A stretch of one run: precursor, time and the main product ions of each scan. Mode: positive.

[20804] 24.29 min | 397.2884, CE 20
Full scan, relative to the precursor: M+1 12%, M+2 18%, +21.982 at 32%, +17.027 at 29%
M/Z	Relative intensity
299.1886	6
279.8596	8
272.1495	16
252.2956	3
247.2062	11
234.0223	14
217.8466	10
186.0112	8
179.2027	3
165.0884	16
154.1757	3
145.1207	24
133.0874	16
121.0625	14
93.0659	19
89.9056	3
71.0804	10
45.0326	100

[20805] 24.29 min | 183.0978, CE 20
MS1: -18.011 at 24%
M/Z	Relative intensity
105.9321	100
92.1610	24
80.2150	24
78.7354	24
68.2979	24
58.0609	24
55.8300	24
54.2743	24
52.6905	24
47.1059	24
42.6267	24

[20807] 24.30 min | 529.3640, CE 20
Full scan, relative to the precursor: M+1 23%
M/Z	Relative intensity
468.0120	36
397.9329	23
376.0014	15
355.7719	12
332.8863	12
305.2201	12
305.0471	12
297.1775	18
267.9495	12
248.2010	26
230.0174	12
200.9139	12
198.7632	12
177.1091	32
149.0781	12
110.8422	12
87.0411	100
71.0767	12

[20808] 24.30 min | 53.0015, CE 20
M/Z	Relative intensity
53.0012	100
40.2174	11

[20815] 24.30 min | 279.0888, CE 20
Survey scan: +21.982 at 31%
M/Z	Relative intensity
279.0906	100
262.9637	40
205.0140	25
178.9966	39
177.9595	38
176.9833	30
173.9807	34
160.9871	38
160.9644	47
158.9705	56
149.9678	31
135.9438	32
131.0336	29
130.9754	52
114.9583	27
100.9308	27
72.9362	35
56.9402	38

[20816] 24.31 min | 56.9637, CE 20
M/Z	Relative intensity
53.1203	100
47.5297	100
47.0649	100
40.7053	100

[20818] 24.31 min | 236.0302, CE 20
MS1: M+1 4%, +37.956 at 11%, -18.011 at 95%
M/Z	Relative intensity
212.9958	20
200.8827	20
184.1514	20
149.0086	47
126.0900	93
78.0229	20
76.9052	20
65.9262	20
60.0024	91
57.0686	100
46.8990	20

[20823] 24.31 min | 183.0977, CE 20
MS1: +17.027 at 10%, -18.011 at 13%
M/Z	Relative intensity
172.9256	23
154.1718	23
143.8776	23
138.0852	23
125.0196	23
113.8776	23
104.0252	23
72.0379	23
68.9804	100
58.9806	23
56.9927	23
43.0278	23

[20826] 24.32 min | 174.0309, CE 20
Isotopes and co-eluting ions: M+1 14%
M/Z	Relative intensity
102.4777	100
96.1012	100
89.0494	100
84.4012	100
82.3090	100
76.4318	100
68.5449	100
65.5898	100
47.3825	100
42.8240	100
41.2345	100

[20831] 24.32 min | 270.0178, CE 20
M/Z	Relative intensity
223.9418	47
199.0957	12
176.0523	12
176.0000	45
160.9052	69
150.9333	25
148.9861	71
135.1144	63
100.0987	12
72.9360	55
69.0675	81
55.9327	100

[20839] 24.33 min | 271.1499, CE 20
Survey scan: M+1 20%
M/Z	Relative intensity
259.1697	15
254.2436	69
194.9586	95
184.7833	15
182.0035	15
168.9433	46
144.9352	97
144.0794	15
131.9185	49
121.0634	100
72.9355	83
71.8846	15
56.0451	15
43.0681	15

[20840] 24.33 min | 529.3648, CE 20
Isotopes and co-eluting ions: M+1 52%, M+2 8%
M/Z	Relative intensity
529.3663	35
520.9598	24
510.5657	24
501.7398	24
473.8882	24
442.3112	100
371.3849	24
316.1487	24
302.8549	24
293.0667	24
271.0872	24
265.2600	24
246.8925	24
243.0549	24
192.1668	24
153.0342	24
144.1606	24
126.0409	24

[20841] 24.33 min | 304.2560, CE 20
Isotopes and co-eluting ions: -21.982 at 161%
M/Z	Relative intensity
237.0499	16
221.8764	16
215.9669	45
181.0476	36
152.9875	16
144.9551	36
122.1036	100
72.9370	68
51.9388	61

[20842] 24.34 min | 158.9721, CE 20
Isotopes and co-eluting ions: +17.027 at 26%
M/Z	Relative intensity
114.9806	34
106.9909	8
96.1166	8
95.0839	8
70.9559	48
61.0186	8
59.0473	49
56.9409	100
55.9334	64
49.9535	8

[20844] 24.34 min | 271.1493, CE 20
M/Z	Relative intensity
254.2470	80
200.7847	20
191.9491	60
176.7841	44
174.9835	76
174.7866	20
169.9461	67
168.9206	91
148.0857	20
133.9029	53
132.9009	100
126.9651	60
123.0769	84
78.9405	20
58.9831	20
55.9328	44
43.0454	20
41.9725	20

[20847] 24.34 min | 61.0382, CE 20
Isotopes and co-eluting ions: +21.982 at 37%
M/Z	Relative intensity
55.3402	100
43.8254	100

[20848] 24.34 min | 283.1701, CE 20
M/Z	Relative intensity
205.0435	16
195.0165	19
193.9811	10
162.9909	9
153.1177	15
133.0871	13
109.1003	12
83.0822	15
73.0272	10
71.9525	12
57.0681	42
49.6241	3
46.0651	15
45.0326	100
44.8320	3
42.2009	3
41.5165	3
41.0389	27

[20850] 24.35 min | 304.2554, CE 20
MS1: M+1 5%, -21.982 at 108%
M/Z	Relative intensity
285.9904	15
279.7047	15
264.9683	15
257.7295	15
245.9107	46
243.2289	51
239.1356	15
216.1286	97
199.0646	15
192.7795	15
175.9647	15
163.0869	15
135.0236	15
122.9490	100
68.0228	15
61.0382	77

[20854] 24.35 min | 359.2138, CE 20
M/Z	Relative intensity
321.9656	21
298.9290	21
167.8256	21
148.9151	42
114.0253	21
87.8669	21
87.1024	21
87.0555	21
83.9772	21
70.0942	21
62.0354	100

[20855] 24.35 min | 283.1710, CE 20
M/Z	Relative intensity
268.8404	18
179.5395	5
149.9810	21
149.1283	19
112.0835	16
98.0648	17
89.0599	26
83.0837	20
80.9826	4
74.8108	5
71.7887	4
69.0686	27
66.6018	4
54.7548	4
45.8097	4
45.5314	4
45.0320	100

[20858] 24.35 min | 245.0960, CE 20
M/Z	Relative intensity
198.2671	15
176.0542	47
127.8629	100
127.0452	77
124.5719	14
122.0013	14
100.5016	14
83.5773	14
72.9410	59
72.8258	14
69.5584	14
60.9106	14
57.0689	73
56.9251	14
49.3764	14
40.6231	14

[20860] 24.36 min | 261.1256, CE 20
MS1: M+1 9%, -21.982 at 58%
M/Z	Relative intensity
237.0547	20
223.1753	20
218.0907	96
148.9861	100
113.9716	20
106.0322	20
84.9591	96
63.8901	20

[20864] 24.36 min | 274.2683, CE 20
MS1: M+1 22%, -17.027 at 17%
M/Z	Relative intensity
274.2718	54
249.2417	14
213.1587	14
198.8407	14
194.8122	14
133.9632	100
109.0194	72
88.1057	14
42.0132	14

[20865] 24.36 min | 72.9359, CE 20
M/Z	Relative intensity
56.8967	100
54.5584	100
50.2996	100
40.7334	100

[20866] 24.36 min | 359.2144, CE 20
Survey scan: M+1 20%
M/Z	Relative intensity
359.2112	100
331.8919	29
308.9244	8
307.7101	8
265.9773	8
259.1520	8
220.8475	8
217.1586	8
207.8161	8
169.9781	30
164.9044	32
141.0972	8
94.1010	8
81.1071	8
50.0624	8

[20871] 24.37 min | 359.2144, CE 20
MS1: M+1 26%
M/Z	Relative intensity
359.2165	41
323.3208	12
319.1261	56
296.9215	49
259.9420	12
246.1226	12
245.7405	12
223.0180	12
222.9453	12
202.9508	12
166.9311	100
163.0410	51
158.8119	12
154.9847	12
135.8338	12
85.9445	12
52.0717	12

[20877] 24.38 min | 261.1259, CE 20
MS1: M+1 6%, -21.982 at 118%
M/Z	Relative intensity
261.1255	100
245.1766	7
206.9789	31
192.2234	7
182.9780	24
144.9576	36
130.0891	7
116.9575	7
72.0126	7
62.0588	24
56.0404	7

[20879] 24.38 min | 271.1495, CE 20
M/Z	Relative intensity
254.2392	23
238.9169	8
186.9579	29
183.1461	8
170.8197	8
165.1648	8
162.2049	8
143.0568	8
85.8979	8
80.9471	54
61.0383	100

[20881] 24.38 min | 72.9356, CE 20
M/Z	Relative intensity
70.2443	26
68.6464	26
66.3557	26
60.5970	26
58.9975	26
58.7551	29
55.9331	100
54.9201	26
48.2498	26
42.6862	26

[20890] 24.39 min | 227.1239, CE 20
M/Z	Relative intensity
219.2062	27
180.8392	27
151.0346	100
149.8313	27
140.8583	27
136.1087	27
115.1019	27
105.1391	27
99.9478	27

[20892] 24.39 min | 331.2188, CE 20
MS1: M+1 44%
M/Z	Relative intensity
331.2180	100
287.1671	19
257.2429	22
247.9897	27
245.9603	19
228.0784	17
212.9288	30
209.9995	23
209.9314	20
205.9300	19
182.9036	24
178.9165	26
165.8990	33
132.9027	20
118.9908	24
95.0930	18
57.0675	26
43.0529	25

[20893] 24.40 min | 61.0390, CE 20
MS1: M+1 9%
M/Z	Relative intensity
57.7176	100
45.1927	100

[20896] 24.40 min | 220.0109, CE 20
M/Z	Relative intensity
161.0002	28
145.0811	30
136.9479	25
135.9688	30
135.9437	28
116.9727	26
74.9521	42
71.9516	34
60.9843	35
57.0688	27
56.9416	100
55.9328	96
46.0078	7
45.8459	7
43.4381	7
41.8687	7
41.0375	60
40.1576	7

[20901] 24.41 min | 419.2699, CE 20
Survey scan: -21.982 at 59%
M/Z	Relative intensity
419.2641	65
364.4030	18
359.2283	65
344.3857	18
335.3484	18
325.9885	18
324.0927	18
320.2757	18
283.1429	18
255.0392	18
189.0983	18
130.9766	100
120.8374	18
82.0156	18
77.0376	18
76.0270	18

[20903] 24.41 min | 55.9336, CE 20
M/Z	Relative intensity
55.9326	100
51.3100	20
47.6631	20

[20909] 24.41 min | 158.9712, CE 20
M/Z	Relative intensity
128.0357	7
120.0905	7
104.1102	7
101.9565	7
93.1141	7
70.9813	7
63.8901	7
56.9418	100
44.0129	43

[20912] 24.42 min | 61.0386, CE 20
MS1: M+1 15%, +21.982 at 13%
M/Z	Relative intensity
59.3046	100
52.5719	100
47.8423	100
46.9647	100

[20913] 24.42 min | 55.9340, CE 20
M/Z	Relative intensity
55.9328	100
50.3085	90
46.7356	90
41.2991	90

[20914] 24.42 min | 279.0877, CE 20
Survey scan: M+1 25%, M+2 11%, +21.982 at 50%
M/Z	Relative intensity
279.0880	100
202.9991	33
177.9651	31
176.9797	31
160.9878	55
160.9612	69
159.9789	34
158.9725	65
149.0900	38
144.9580	29
135.9419	82
133.9591	39
118.9410	30
115.9838	31
114.9855	29
114.9588	28
113.9735	33
56.9414	45

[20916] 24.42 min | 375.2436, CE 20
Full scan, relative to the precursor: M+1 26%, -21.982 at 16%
M/Z	Relative intensity
375.2427	100
331.9005	2
325.3361	2
295.3231	2
282.8097	2
282.0068	2
259.0251	12
257.7749	2
257.1848	5
214.1718	2
207.2364	2
185.0252	10
177.1219	6
166.0548	2
146.1054	7
96.8546	2
92.0042	2
55.0520	10

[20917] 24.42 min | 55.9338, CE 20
M/Z	Relative intensity
48.1766	100
42.8260	100

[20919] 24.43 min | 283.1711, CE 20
M/Z	Relative intensity
266.2517	19
234.4088	6
159.0104	16
150.0779	18
111.1152	26
102.0057	21
73.0288	33
61.0382	34
55.0532	16
46.0356	38
45.0331	100
43.0534	27
41.0378	22

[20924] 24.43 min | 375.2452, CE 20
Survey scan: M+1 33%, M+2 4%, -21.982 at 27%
M/Z	Relative intensity
375.2437	100
369.7571	2
365.8747	2
356.2463	2
318.9944	2
307.2196	2
270.3062	2
269.7845	2
239.1180	10
214.9823	2
193.1310	2
145.8393	2
92.9564	2
77.0376	2
53.0196	2

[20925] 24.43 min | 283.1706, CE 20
M/Z	Relative intensity
226.0893	9
183.0738	4
84.0850	21
79.0520	14
71.0845	24
63.9530	5
55.0530	21
45.0331	100
43.0537	27
41.5086	17
41.0374	37

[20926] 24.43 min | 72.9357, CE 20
M/Z	Relative intensity
69.5898	10
66.8997	10
66.8483	10
55.9339	100
54.4621	10

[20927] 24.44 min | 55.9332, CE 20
M/Z	Relative intensity
43.2942	100
40.3132	100

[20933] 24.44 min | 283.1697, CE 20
M/Z	Relative intensity
149.1316	18
89.0585	20
85.1044	5
73.9501	20
62.7221	5
59.2731	5
59.0479	40
57.3993	5
56.0487	21
55.6305	5
55.0549	23
50.2082	5
49.6241	5
46.0279	38
45.9055	5
45.0332	79
44.1396	5
41.0379	100

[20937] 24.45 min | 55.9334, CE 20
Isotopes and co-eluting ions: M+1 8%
M/Z	Relative intensity
55.9332	100

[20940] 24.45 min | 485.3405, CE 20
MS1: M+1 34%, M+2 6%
M/Z	Relative intensity
359.2068	62
323.1936	20
310.9111	20
309.9362	78
297.0163	20
296.0663	22
255.8229	20
254.8786	20
202.8255	20
192.9912	20
191.8749	20
165.0880	100
159.8812	20
121.0618	91
102.9237	20
97.0743	20
64.0510	20
51.0604	20

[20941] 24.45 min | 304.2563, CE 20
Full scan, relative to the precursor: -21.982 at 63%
M/Z	Relative intensity
279.1161	26
264.1094	80
257.9995	26
245.8859	26
214.8901	26
192.9410	60
166.9534	100
160.0820	26
155.9080	97
128.8479	26
120.1198	26
109.0754	26
97.0898	26
85.0305	26
58.0094	26

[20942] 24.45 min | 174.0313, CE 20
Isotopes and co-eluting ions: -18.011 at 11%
M/Z	Relative intensity
165.4235	20
117.7987	20
114.1999	20
112.6966	20
108.8391	20
102.3981	20
101.8042	20
92.0042	23
89.9608	100
88.3862	20
74.0244	20
57.2374	20
53.4737	20
51.4903	20
49.3852	20

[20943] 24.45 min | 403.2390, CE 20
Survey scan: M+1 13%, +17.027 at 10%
M/Z	Relative intensity
403.2389	100
395.0300	8
374.8033	8
366.2837	8
345.1399	11
343.1920	16
328.9122	8
320.3658	8
206.2647	8
145.1340	8
140.8210	8
109.0360	8

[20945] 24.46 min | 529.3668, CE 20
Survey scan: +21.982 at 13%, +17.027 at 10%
M/Z	Relative intensity
485.3435	73
460.6932	51
429.7421	20
417.1033	20
413.4329	20
370.8157	20
330.4076	20
307.0047	20
291.2239	100
217.1817	20
210.1181	80
188.1485	20
177.1107	62
160.9742	20
121.0623	56
120.8513	20
109.0327	20
86.9118	20

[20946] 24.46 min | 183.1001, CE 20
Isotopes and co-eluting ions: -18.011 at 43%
M/Z	Relative intensity
126.0941	52
99.1120	14
99.0256	56
66.0769	14
45.0323	100

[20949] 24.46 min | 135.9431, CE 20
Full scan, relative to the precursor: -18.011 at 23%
M/Z	Relative intensity
122.2375	100
113.5558	50
101.5284	50
84.5977	50
80.6661	50
75.4757	50
67.8570	50
62.1632	50
42.2601	50

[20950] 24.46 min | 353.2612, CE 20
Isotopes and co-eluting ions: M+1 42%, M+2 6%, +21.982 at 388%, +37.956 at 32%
M/Z	Relative intensity
267.0447	10
261.9732	10
218.1649	10
209.0505	10
190.8297	30
175.0319	10
171.0992	10
165.0356	10
146.8908	10
113.9384	54
100.8549	10
45.0331	100

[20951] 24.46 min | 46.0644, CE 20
M/Z	Relative intensity
44.4267	100

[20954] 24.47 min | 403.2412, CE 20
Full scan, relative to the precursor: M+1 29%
M/Z	Relative intensity
403.2407	100
386.3434	23
379.9817	6
310.3626	6
301.7182	6
296.1042	6
255.0994	6
250.7551	6
244.9404	6
242.7928	6
239.9359	6
219.7837	6
210.8798	20
163.1350	6
154.1133	6
147.9901	6
123.0695	6

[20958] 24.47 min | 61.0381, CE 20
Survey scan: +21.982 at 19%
M/Z	Relative intensity
57.7248	100
57.2672	100
54.2720	100
53.7822	100
53.7476	100
53.0402	100
49.3024	100
41.9623	100

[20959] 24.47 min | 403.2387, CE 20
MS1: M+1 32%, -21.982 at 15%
M/Z	Relative intensity
376.3385	15
375.7776	15
375.4608	15
319.2639	15
314.1843	15
284.8645	15
276.9985	15
269.9497	15
243.9771	15
185.0787	75
142.8614	15
133.1472	15
110.9743	64
86.0261	15
62.8890	15
61.0380	100
60.9793	15
60.9388	15

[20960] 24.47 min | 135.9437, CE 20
M/Z	Relative intensity
119.3321	100
103.7545	100
102.9396	100
83.8131	100
66.0360	100
49.2087	100
42.6821	100
40.2314	100

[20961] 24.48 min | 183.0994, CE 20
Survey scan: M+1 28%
M/Z	Relative intensity
103.9595	25
59.9722	25
41.0379	100

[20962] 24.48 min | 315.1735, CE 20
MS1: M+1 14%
M/Z	Relative intensity
307.8232	22
286.1180	22
214.8164	22
197.1599	22
194.9903	100
163.8102	22
139.9049	22

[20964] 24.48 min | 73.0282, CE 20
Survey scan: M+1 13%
M/Z	Relative intensity
71.5013	9
62.5331	9
55.9343	100
49.5975	9
46.3838	9
45.6758	9
45.0323	68
40.7836	9

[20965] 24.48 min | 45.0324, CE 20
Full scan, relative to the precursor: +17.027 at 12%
M/Z	Relative intensity
41.9094	100

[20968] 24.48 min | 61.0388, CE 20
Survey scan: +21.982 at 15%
M/Z	Relative intensity
53.4439	100

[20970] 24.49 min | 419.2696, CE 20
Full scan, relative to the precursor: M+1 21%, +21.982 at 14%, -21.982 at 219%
M/Z	Relative intensity
419.2697	100
406.1786	5
374.9007	5
332.1755	5
299.7754	14
238.2929	5
205.0700	5
192.7991	5
159.0694	5
158.1945	5
153.1392	5
152.0520	5
58.8938	5

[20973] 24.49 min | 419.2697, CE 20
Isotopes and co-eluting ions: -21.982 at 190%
M/Z	Relative intensity
419.2715	100
379.0999	6
359.2137	21
358.8731	13
344.1757	6
340.2911	6
334.3799	35
323.7335	6
322.9563	6
286.9641	6
268.2172	6
250.8447	6
58.9191	6

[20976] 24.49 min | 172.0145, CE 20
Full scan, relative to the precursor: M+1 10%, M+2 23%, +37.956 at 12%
M/Z	Relative intensity
86.0687	100
71.0237	24
66.0322	74
55.9331	76

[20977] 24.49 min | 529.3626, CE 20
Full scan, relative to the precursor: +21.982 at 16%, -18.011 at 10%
M/Z	Relative intensity
405.8560	52
382.8297	52
317.2401	52
315.9475	14
315.1734	100
308.9963	14
293.9067	14
284.8592	14
244.2644	14
242.9569	14
240.7668	14
207.1640	14
177.1088	79
133.0833	68
129.8722	14
127.1444	73
121.0639	65
61.0393	56

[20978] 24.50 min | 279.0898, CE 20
M/Z	Relative intensity
279.0870	89
219.0556	50
210.0035	73
205.0155	75
196.0019	39
180.9743	59
178.9733	71
173.0511	91
158.9718	43
152.9724	80
151.9565	89
129.9668	80
128.0603	71
116.9470	57
114.9827	59
102.9446	68
56.9415	100
55.9323	54

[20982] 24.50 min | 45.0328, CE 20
M/Z	Relative intensity
43.0547	17
42.0109	100

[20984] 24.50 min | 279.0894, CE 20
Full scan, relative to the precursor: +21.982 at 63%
M/Z	Relative intensity
279.0897	77
219.0567	38
202.9958	36
177.9657	39
174.0249	32
174.0057	36
158.9699	100
153.9530	39
142.9759	44
135.9426	76
117.9331	89
114.9557	56
72.9371	40
71.9526	39
56.9408	29
55.9338	43
53.0370	32
41.0360	51

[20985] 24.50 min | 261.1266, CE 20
M/Z	Relative intensity
261.1288	100
249.9245	12
244.1883	12
204.0629	12
199.2066	12
146.8413	12
142.9555	53
141.9311	12
73.9028	12

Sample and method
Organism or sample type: Homo sapiens
Mass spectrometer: Bruker TIMS tof MS
Extract: untreated raw urine
Material: urine
This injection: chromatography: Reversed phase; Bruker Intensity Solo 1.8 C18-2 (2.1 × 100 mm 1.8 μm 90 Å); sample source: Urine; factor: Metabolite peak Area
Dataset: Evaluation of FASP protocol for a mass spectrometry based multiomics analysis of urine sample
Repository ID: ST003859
